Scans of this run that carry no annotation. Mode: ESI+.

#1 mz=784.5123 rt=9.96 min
75.0353 : 3 | 118.9524 : 3 | 184.0732 : 5 | 211.9136 : 100 | 211.9352 : 12 | 211.9436 : 13 | 211.9520 : 14 | 211.9604 : 10 | 300.2474 : 4 | 312.9749 : 4 | 420.4606 : 4 | 473.1653 : 4

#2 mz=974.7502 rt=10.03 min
73.9242 : 6 | 105.0514 : 6 | 162.1252 : 7 | 211.9057 : 100 | 211.9199 : 74 | 211.9295 : 37 | 211.9385 : 29 | 211.9472 : 26 | 211.9559 : 26 | 211.9729 : 8 | 211.9831 : 6 | 267.0931 : 6 | 285.1429 : 5 | 288.7220 : 6 | 337.9629 : 6 | 517.1553 : 7 | 907.3022 : 7

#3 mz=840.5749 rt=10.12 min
64.0404 : 6 | 140.9339 : 6 | 141.0483 : 6 | 184.0732 : 15 | 231.8361 : 7 | 303.8261 : 7 | 363.1442 : 6 | 524.5372 : 7 | 528.7776 : 13 | 546.7881 : 100 | 591.6094 : 8 | 644.7617 : 15 | 712.5703 : 8 | 712.6276 : 14 | 776.6940 : 6

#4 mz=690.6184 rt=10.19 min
170.0576 : 31 | 171.0612 : 3 | 313.2734 : 4 | 519.4409 : 11 | 520.4420 : 25 | 521.4480 : 100 | 667.4835 : 3

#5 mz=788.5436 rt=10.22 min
87.9946 : 6 | 92.9254 : 5 | 184.0732 : 12 | 211.8861 : 6 | 211.8982 : 23 | 211.9159 : 100 | 211.9314 : 31 | 211.9442 : 60 | 211.9541 : 60 | 211.9638 : 28 | 221.7691 : 5 | 290.8806 : 6 | 372.2711 : 7 | 388.0710 : 6 | 486.2310 : 5 | 502.9825 : 6 | 609.0399 : 6 | 651.4267 : 6

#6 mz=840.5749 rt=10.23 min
65.0910 : 6 | 67.9554 : 7 | 96.0050 : 6 | 165.8841 : 6 | 184.0734 : 14 | 220.9167 : 6 | 252.0880 : 6 | 354.2457 : 7 | 355.1263 : 7 | 444.3899 : 7 | 470.7636 : 6 | 504.5211 : 6 | 528.7775 : 25 | 546.7873 : 100 | 644.7627 : 13 | 711.5624 : 10 | 711.6256 : 12 | 808.3145 : 6

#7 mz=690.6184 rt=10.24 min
88.8867 : 5 | 170.0577 : 32 | 171.0611 : 6 | 184.0730 : 8 | 225.1596 : 5 | 271.0230 : 5 | 407.6897 : 5 | 438.8486 : 4 | 519.4416 : 18 | 520.4440 : 23 | 521.4488 : 100 | 572.4335 : 6

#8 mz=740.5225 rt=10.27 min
79.9290 : 5 | 120.9666 : 5 | 184.0737 : 18 | 192.0031 : 100 | 193.0069 : 8 | 194.0074 : 10 | 391.6805 : 5 | 453.7166 : 5 | 485.9377 : 5 | 524.4651 : 10 | 571.4579 : 8 | 712.7557 : 15 | 712.8151 : 5

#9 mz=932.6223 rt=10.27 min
75.8737 : 5 | 162.1422 : 7 | 163.0834 : 5 | 211.8848 : 8 | 211.8977 : 27 | 211.9155 : 100 | 211.9306 : 36 | 211.9430 : 68 | 211.9530 : 63 | 211.9626 : 25 | 222.8239 : 5 | 234.0814 : 6 | 389.3635 : 6 | 452.0508 : 6 | 540.7725 : 7 | 638.7490 : 12 | 722.8204 : 6 | 841.7440 : 7

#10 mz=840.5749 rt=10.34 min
62.0923 : 6 | 91.8671 : 6 | 184.0732 : 21 | 227.9131 : 7 | 366.3829 : 5 | 519.9919 : 7 | 528.7802 : 20 | 546.7874 : 100 | 563.4967 : 7 | 563.8852 : 6 | 579.5740 : 6 | 626.7529 : 8 | 644.7639 : 23 | 712.7131 : 8 | 712.7751 : 11 | 750.5727 : 6 | 791.2453 : 7 | 795.3341 : 7

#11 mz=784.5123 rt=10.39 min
159.9978 : 5 | 163.0764 : 5 | 184.0733 : 15 | 211.9079 : 31 | 211.9276 : 35 | 211.9468 : 100 | 211.9586 : 55 | 237.9873 : 9 | 287.2795 : 5 | 295.0099 : 5 | 358.0853 : 5 | 521.3010 : 5 | 588.5383 : 5 | 691.3553 : 5 | 743.9755 : 5 | 782.9105 : 5

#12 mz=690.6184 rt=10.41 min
123.8531 : 6 | 134.8763 : 6 | 170.0575 : 10 | 184.0735 : 93 | 210.7723 : 6 | 211.8997 : 29 | 211.9206 : 58 | 211.9404 : 65 | 211.9518 : 100 | 211.9638 : 33 | 280.2634 : 57 | 282.2790 : 37 | 313.8738 : 6 | 319.7616 : 6 | 483.8809 : 6 | 520.4385 : 6 | 521.4482 : 32 | 580.8124 : 6

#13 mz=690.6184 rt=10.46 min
184.0733 : 100 | 280.2635 : 54 | 282.2800 : 3 | 521.4488 : 9

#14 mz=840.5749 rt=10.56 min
184.0733 : 6 | 262.7430 : 5 | 285.0632 : 5 | 320.1192 : 5 | 321.3244 : 5 | 356.3031 : 5 | 399.8344 : 6 | 447.0505 : 5 | 528.7766 : 19 | 546.7882 : 100 | 626.7534 : 11 | 644.7639 : 29 | 712.5941 : 7 | 712.6544 : 17 | 781.9738 : 5 | 795.5830 : 7 | 814.3580 : 6

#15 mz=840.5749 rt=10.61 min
64.9020 : 4 | 184.0739 : 5 | 442.6869 : 5 | 528.7786 : 18 | 546.7886 : 100 | 626.7531 : 6 | 644.7642 : 26 | 712.7687 : 20

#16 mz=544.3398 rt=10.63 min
70.9064 : 7 | 80.9227 : 6 | 102.0019 : 7 | 114.1233 : 5 | 211.7652 : 71 | 211.7781 : 100 | 218.1918 : 6 | 220.7788 : 6 | 221.2461 : 6 | 223.7861 : 6 | 323.2450 : 6 | 342.0063 : 6 | 367.2691 : 5 | 386.8285 : 6 | 389.0136 : 5 | 404.7789 : 5 | 483.8152 : 6

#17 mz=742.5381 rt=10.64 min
54.0745 : 5 | 61.9520 : 5 | 71.0026 : 7 | 82.1174 : 6 | 207.9977 : 48 | 222.0136 : 9 | 513.1315 : 6 | 519.9644 : 7 | 528.7778 : 66 | 535.4698 : 7 | 546.7888 : 100 | 618.8047 : 6 | 712.7740 : 26

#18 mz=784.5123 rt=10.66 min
115.8564 : 6 | 116.0709 : 100 | 117.0743 : 24 | 165.8158 : 6 | 184.0732 : 22 | 203.7963 : 6 | 236.0293 : 94 | 237.0329 : 26 | 238.0333 : 9 | 413.4359 : 7 | 414.7115 : 6 | 450.4655 : 7 | 458.7806 : 6 | 523.4710 : 8 | 524.4758 : 46 | 541.8838 : 5 | 712.4069 : 20 | 714.5245 : 7

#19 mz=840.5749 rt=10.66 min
67.8976 : 5 | 79.0743 : 5 | 101.0471 : 5 | 130.9895 : 4 | 184.0738 : 5 | 210.0926 : 5 | 244.1033 : 5 | 314.8191 : 5 | 528.7770 : 28 | 546.7881 : 100 | 626.7513 : 9 | 644.7599 : 25 | 712.4500 : 15 | 714.3331 : 5 | 777.3717 : 6

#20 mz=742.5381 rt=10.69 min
78.0153 : 7 | 111.1181 : 6 | 207.9982 : 49 | 211.9098 : 83 | 211.9271 : 41 | 211.9405 : 54 | 211.9510 : 72 | 211.9608 : 45 | 211.9725 : 8 | 218.8604 : 6 | 222.0136 : 7 | 300.2903 : 10 | 341.3012 : 8 | 373.3757 : 6 | 385.4414 : 6 | 510.7711 : 6 | 528.7782 : 38 | 546.7880 : 100

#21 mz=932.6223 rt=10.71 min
110.1387 : 6 | 144.8163 : 5 | 155.0820 : 5 | 195.1989 : 6 | 211.8993 : 18 | 211.9158 : 100 | 211.9304 : 25 | 211.9428 : 51 | 211.9528 : 57 | 211.9623 : 33 | 211.9749 : 8 | 211.9877 : 8 | 240.9886 : 5 | 290.2166 : 5 | 540.7737 : 11 | 638.7468 : 8 | 834.6279 : 6 | 874.1227 : 5

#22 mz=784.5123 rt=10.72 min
116.0708 : 26 | 117.0741 : 6 | 236.0292 : 27 | 237.0333 : 7 | 238.0338 : 4 | 523.4713 : 20 | 524.4752 : 100 | 711.8593 : 3

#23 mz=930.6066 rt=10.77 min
135.9137 : 5 | 165.1204 : 6 | 211.9072 : 100 | 211.9236 : 48 | 211.9362 : 44 | 211.9465 : 63 | 211.9563 : 49 | 211.9655 : 15 | 246.2853 : 5 | 303.2004 : 8 | 316.8780 : 6 | 328.7029 : 6 | 547.7278 : 6 | 587.8780 : 6 | 748.9770 : 6 | 892.6268 : 7

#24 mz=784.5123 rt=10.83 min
116.0708 : 3 | 211.9100 : 7 | 211.9392 : 3 | 211.9492 : 4 | 235.9929 : 19 | 523.4720 : 20 | 524.4752 : 100 | 549.4874 : 7

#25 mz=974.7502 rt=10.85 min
174.0460 : 6 | 187.1628 : 5 | 202.1088 : 5 | 286.9900 : 21 | 287.1021 : 5 | 530.6412 : 6 | 547.4653 : 6 | 572.5227 : 6 | 597.0501 : 5 | 619.2919 : 5 | 668.5204 : 6 | 711.0223 : 5 | 712.3158 : 19 | 854.4846 : 100

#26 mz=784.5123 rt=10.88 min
116.0709 : 12 | 184.0733 : 7 | 235.9929 : 58 | 236.0296 : 11 | 523.4715 : 18 | 524.4754 : 100 | 549.4880 : 23 | 571.4674 : 6 | 712.8478 : 3

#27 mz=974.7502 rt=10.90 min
74.9770 : 4 | 78.0597 : 4 | 211.8929 : 7 | 211.9024 : 37 | 211.9165 : 100 | 211.9282 : 15 | 211.9362 : 19 | 211.9451 : 19 | 211.9536 : 21 | 211.9620 : 13 | 258.2836 : 4 | 286.9902 : 15 | 854.4833 : 94

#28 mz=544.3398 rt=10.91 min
72.8899 : 4 | 93.9078 : 5 | 211.7680 : 100 | 211.7807 : 28 | 288.8940 : 4 | 345.6965 : 5 | 446.7213 : 4

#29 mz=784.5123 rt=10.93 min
65.0130 : 4 | 65.0835 : 3 | 116.0708 : 16 | 117.0740 : 3 | 184.0733 : 26 | 235.9928 : 70 | 236.0293 : 21 | 238.0331 : 4 | 243.2489 : 3 | 440.1435 : 3 | 493.2226 : 3 | 523.4708 : 23 | 524.4747 : 100 | 549.4867 : 31 | 571.4692 : 4 | 669.4495 : 3 | 712.9941 : 9

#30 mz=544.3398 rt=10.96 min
51.0515 : 4 | 75.9515 : 3 | 83.8695 : 3 | 99.8647 : 3 | 134.9433 : 3 | 178.0935 : 4 | 211.9133 : 100 | 211.9338 : 8 | 211.9419 : 11 | 211.9504 : 8 | 211.9586 : 10 | 211.9671 : 5 | 215.7971 : 4 | 222.8631 : 3 | 223.9257 : 4 | 410.9968 : 4 | 433.9112 : 4

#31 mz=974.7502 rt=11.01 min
82.0922 : 5 | 86.9796 : 6 | 129.0729 : 5 | 169.8391 : 5 | 286.9909 : 7 | 304.1421 : 6 | 712.8033 : 26 | 854.4846 : 100

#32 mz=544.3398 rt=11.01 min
73.9862 : 3 | 78.0233 : 4 | 110.8433 : 3 | 121.1013 : 4 | 121.9688 : 3 | 179.9554 : 3 | 184.0729 : 5 | 200.9338 : 3 | 211.7745 : 100 | 253.0843 : 3 | 268.9339 : 4 | 318.1656 : 4 | 378.7174 : 4 | 498.4508 : 3 | 514.6661 : 4

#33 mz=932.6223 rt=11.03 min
116.9612 : 6 | 133.1084 : 5 | 184.0730 : 6 | 203.2616 : 5 | 211.9068 : 100 | 211.9207 : 43 | 211.9296 : 27 | 211.9388 : 21 | 211.9473 : 22 | 211.9561 : 18 | 211.9645 : 11 | 263.3221 : 6 | 268.9200 : 5 | 288.1492 : 5 | 391.7541 : 5 | 657.4771 : 5 | 767.2501 : 6 | 804.4596 : 5

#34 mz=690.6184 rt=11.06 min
52.9470 : 7 | 53.8920 : 7 | 98.0111 : 8 | 122.0726 : 7 | 184.0732 : 73 | 254.7676 : 7 | 260.0618 : 8 | 366.0568 : 8 | 432.7501 : 8 | 535.4631 : 31 | 547.4703 : 100 | 640.5358 : 8

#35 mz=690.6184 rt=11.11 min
70.9120 : 5 | 71.0474 : 5 | 73.0546 : 5 | 108.0276 : 6 | 154.8975 : 5 | 157.9591 : 5 | 184.0732 : 20 | 203.9427 : 6 | 225.9181 : 5 | 382.2758 : 5 | 528.4395 : 6 | 547.4713 : 100 | 575.4999 : 9 | 652.5882 : 5

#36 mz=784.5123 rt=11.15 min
118.8912 : 4 | 184.0734 : 18 | 211.8983 : 13 | 211.9121 : 100 | 211.9248 : 15 | 211.9349 : 19 | 211.9438 : 25 | 211.9529 : 20 | 211.9615 : 14 | 211.9708 : 5 | 236.0302 : 6 | 382.1453 : 4 | 524.4742 : 14 | 686.3801 : 4

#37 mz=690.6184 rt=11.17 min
211.9124 : 21 | 211.9360 : 5 | 211.9451 : 6 | 211.9543 : 5 | 211.9630 : 4 | 547.4716 : 100

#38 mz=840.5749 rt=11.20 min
184.0732 : 3 | 211.9034 : 12 | 211.9178 : 28 | 211.9292 : 6 | 211.9387 : 7 | 211.9478 : 7 | 211.9565 : 8 | 266.0036 : 100 | 546.7872 : 9 | 575.5027 : 18 | 781.4979 : 9

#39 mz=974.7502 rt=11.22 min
211.9053 : 100 | 211.9196 : 43 | 211.9290 : 32 | 211.9385 : 31 | 211.9473 : 24 | 211.9559 : 18 | 211.9644 : 8 | 231.7369 : 5 | 354.0715 : 5 | 368.4545 : 5 | 459.3264 : 6 | 489.0708 : 5 | 532.7323 : 5 | 686.7542 : 5 | 726.8342 : 5 | 771.2017 : 5 | 807.5036 : 5 | 854.4844 : 38

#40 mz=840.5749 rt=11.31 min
168.0268 : 4 | 168.1022 : 10 | 184.0733 : 18 | 265.0201 : 10 | 266.0035 : 100 | 546.7899 : 8 | 575.5026 : 17 | 597.4833 : 3 | 712.0729 : 6 | 781.5007 : 4

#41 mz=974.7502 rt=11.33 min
123.1113 : 6 | 148.8599 : 6 | 200.8314 : 6 | 321.0434 : 6 | 434.8683 : 6 | 676.4100 : 6 | 691.4286 : 10 | 711.7700 : 21 | 730.2421 : 6 | 778.4604 : 100

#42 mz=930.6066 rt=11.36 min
65.9791 : 3 | 88.9634 : 3 | 397.1244 : 3 | 471.1622 : 6 | 493.3894 : 7 | 495.4046 : 100 | 496.4330 : 4 | 503.9039 : 4 | 511.3977 : 4 | 511.6043 : 4 | 519.6972 : 4 | 534.4632 : 4 | 604.5378 : 4 | 712.6121 : 12 | 737.4234 : 31 | 871.6168 : 4

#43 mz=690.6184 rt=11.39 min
170.0573 : 9 | 521.4559 : 31 | 547.4716 : 100 | 575.4959 : 10

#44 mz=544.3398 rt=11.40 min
73.8814 : 5 | 108.8662 : 5 | 164.1695 : 5 | 191.7732 : 5 | 211.7665 : 100 | 211.7796 : 47 | 273.1192 : 4 | 404.8176 : 5 | 433.7796 : 6

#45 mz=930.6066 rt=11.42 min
65.0907 : 5 | 94.0966 : 4 | 113.8411 : 4 | 138.0899 : 4 | 305.8292 : 5 | 493.3878 : 9 | 495.4040 : 100 | 712.1602 : 22 | 737.4210 : 33

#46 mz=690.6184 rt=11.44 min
170.0576 : 37 | 521.4562 : 100 | 547.4714 : 9 | 575.4937 : 3

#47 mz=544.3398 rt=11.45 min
56.0734 : 4 | 65.0708 : 5 | 148.1643 : 6 | 198.8783 : 5 | 211.7643 : 63 | 211.7771 : 100 | 266.7346 : 5 | 329.8601 : 5 | 530.7882 : 5

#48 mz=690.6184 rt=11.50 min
170.0576 : 38 | 521.4561 : 100

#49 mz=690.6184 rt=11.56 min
170.0576 : 37 | 521.4561 : 100

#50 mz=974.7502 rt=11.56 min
184.0730 : 5 | 195.1445 : 5 | 211.9058 : 100 | 211.9190 : 30 | 211.9269 : 18 | 211.9353 : 10 | 211.9436 : 8 | 211.9515 : 9 | 402.3232 : 6 | 464.4125 : 5 | 546.8355 : 5 | 871.4668 : 4 | 927.3137 : 6

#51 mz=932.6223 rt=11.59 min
146.9819 : 6 | 162.0281 : 5 | 243.9288 : 5 | 371.1190 : 6 | 693.4456 : 26 | 713.2864 : 20 | 752.5190 : 100

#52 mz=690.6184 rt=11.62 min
170.0576 : 39 | 521.4560 : 100

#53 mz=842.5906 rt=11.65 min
59.9477 : 4 | 64.9290 : 3 | 65.9896 : 3 | 66.0965 : 4 | 67.8973 : 4 | 78.1008 : 4 | 184.0733 : 50 | 278.2575 : 4 | 375.8933 : 3 | 381.3594 : 3 | 563.5009 : 19 | 564.5061 : 25 | 565.5098 : 100 | 575.5048 : 13 | 712.5349 : 6 | 712.6003 : 16 | 832.5225 : 4

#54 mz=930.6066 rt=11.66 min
139.1049 : 4 | 142.8346 : 4 | 211.9124 : 100 | 211.9331 : 8 | 211.9413 : 11 | 211.9570 : 6 | 211.9655 : 7 | 362.0705 : 5 | 370.6675 : 3 | 454.8545 : 3 | 495.4023 : 38 | 511.4009 : 7 | 585.6394 : 5 | 734.4696 : 16 | 736.6552 : 5 | 737.4227 : 5

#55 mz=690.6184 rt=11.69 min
170.0576 : 36 | 521.4559 : 100 | 547.4720 : 5 | 548.4750 : 5 | 549.4783 : 39

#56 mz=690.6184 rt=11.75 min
170.0576 : 4 | 521.4564 : 11 | 547.4719 : 11 | 548.4753 : 13 | 549.4781 : 100

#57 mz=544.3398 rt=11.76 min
71.0085 : 6 | 73.9713 : 8 | 81.0680 : 6 | 134.1716 : 5 | 211.7648 : 100 | 211.7777 : 76 | 236.0546 : 6 | 276.8753 : 6 | 357.4170 : 6

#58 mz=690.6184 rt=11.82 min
170.0576 : 4 | 521.4562 : 10 | 547.4717 : 10 | 548.4753 : 13 | 549.4779 : 100

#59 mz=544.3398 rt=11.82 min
85.1034 : 4 | 211.7619 : 13 | 211.7739 : 100 | 232.9830 : 4 | 241.8157 : 3 | 322.2490 : 4 | 346.1305 : 4

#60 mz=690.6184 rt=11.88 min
170.0577 : 8 | 521.4564 : 25 | 547.4719 : 12 | 548.4753 : 14 | 549.4783 : 100

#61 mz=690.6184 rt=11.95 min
170.0577 : 23 | 521.4564 : 69 | 547.4712 : 11 | 548.4758 : 14 | 549.4786 : 100

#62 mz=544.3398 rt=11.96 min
108.0656 : 5 | 211.7658 : 100 | 211.7788 : 54 | 290.9396 : 5 | 340.6555 : 5 | 387.9383 : 8 | 481.3588 : 5 | 517.9609 : 7 | 531.8156 : 5

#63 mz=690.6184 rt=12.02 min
170.0576 : 11 | 521.4563 : 34 | 547.4717 : 10 | 548.4753 : 15 | 549.4784 : 100

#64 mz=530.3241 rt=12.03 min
98.0694 : 4 | 133.0857 : 6 | 209.1172 : 4 | 211.9010 : 13 | 211.9147 : 100 | 211.9369 : 17 | 211.9460 : 20 | 211.9548 : 20 | 211.9637 : 14 | 219.8804 : 3 | 221.1374 : 4 | 231.1365 : 4 | 291.2321 : 6 | 305.8694 : 4 | 313.2736 : 5 | 359.2063 : 27 | 485.3471 : 8 | 495.4398 : 8

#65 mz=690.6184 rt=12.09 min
170.0577 : 13 | 521.4562 : 35 | 547.4717 : 12 | 548.4758 : 11 | 549.4787 : 100

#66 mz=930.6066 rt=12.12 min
211.9008 : 13 | 211.9158 : 18 | 211.9265 : 6 | 211.9366 : 6 | 211.9454 : 7 | 211.9545 : 5 | 832.5065 : 100

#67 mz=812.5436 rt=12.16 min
116.0708 : 86 | 117.0742 : 17 | 184.0734 : 9 | 235.9931 : 24 | 236.0293 : 100 | 237.0332 : 26 | 238.0336 : 14 | 518.7901 : 9 | 552.5078 : 9 | 577.5176 : 8 | 599.4958 : 8 | 711.4827 : 8 | 713.4700 : 4 | 812.5320 : 15

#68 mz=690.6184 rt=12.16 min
142.0011 : 3 | 170.0574 : 30 | 184.0732 : 5 | 211.9058 : 80 | 211.9196 : 13 | 211.9294 : 16 | 211.9388 : 20 | 211.9479 : 19 | 211.9564 : 12 | 211.9655 : 4 | 444.6747 : 4 | 521.4561 : 88 | 547.4713 : 18 | 548.4742 : 17 | 549.4786 : 100 | 575.4989 : 4 | 627.4312 : 4 | 660.9509 : 4

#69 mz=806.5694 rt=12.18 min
116.0708 : 66 | 117.0742 : 8 | 184.0733 : 39 | 211.9101 : 10 | 575.5031 : 15 | 576.5065 : 100

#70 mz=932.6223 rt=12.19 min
65.0807 : 6 | 77.0174 : 6 | 92.9353 : 6 | 155.0708 : 7 | 188.7905 : 6 | 194.9062 : 6 | 271.3211 : 7 | 281.8676 : 7 | 303.9056 : 6 | 363.0202 : 8 | 540.7714 : 9 | 575.4553 : 8 | 638.7480 : 10 | 713.1409 : 14 | 713.2117 : 31 | 719.4604 : 100 | 834.5146 : 56

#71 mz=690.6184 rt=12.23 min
51.0126 : 4 | 170.0578 : 25 | 184.0740 : 6 | 521.4558 : 90 | 548.4760 : 18 | 549.4783 : 100 | 575.5009 : 8 | 614.0254 : 5

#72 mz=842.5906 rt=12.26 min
73.9531 : 5 | 81.0350 : 5 | 86.0969 : 7 | 92.0022 : 5 | 184.0735 : 9 | 193.7864 : 4 | 217.1011 : 5 | 311.9071 : 5 | 345.0919 : 5 | 543.2686 : 5 | 659.5231 : 24 | 676.0817 : 5 | 783.5135 : 100 | 842.5842 : 34

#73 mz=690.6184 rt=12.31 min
170.0577 : 27 | 184.0735 : 4 | 521.4562 : 78 | 535.4714 : 12 | 547.4705 : 18 | 548.4764 : 16 | 549.4786 : 100 | 549.5270 : 4 | 575.5030 : 18

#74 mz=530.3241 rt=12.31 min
63.0854 : 4 | 73.0289 : 5 | 121.9873 : 3 | 133.0859 : 6 | 211.9113 : 100 | 211.9314 : 13 | 211.9399 : 13 | 211.9482 : 13 | 211.9563 : 6 | 211.9645 : 6 | 264.2969 : 4 | 313.2732 : 4 | 359.2062 : 18 | 485.3463 : 12 | 495.4409 : 8 | 512.4934 : 5

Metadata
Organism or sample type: Saccharomyces cerevisiae
MS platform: Q Exactive
Material: yeast lipid extract spiked with target lipid standards
Method: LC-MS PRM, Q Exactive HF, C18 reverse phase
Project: MetaboLights MTBLS1376 - GNPS LipidCreator workbench to probe the lipidomic landscape - Targeted lipidomics analysis of S. cerevisiae to determine true and false identification
Accession: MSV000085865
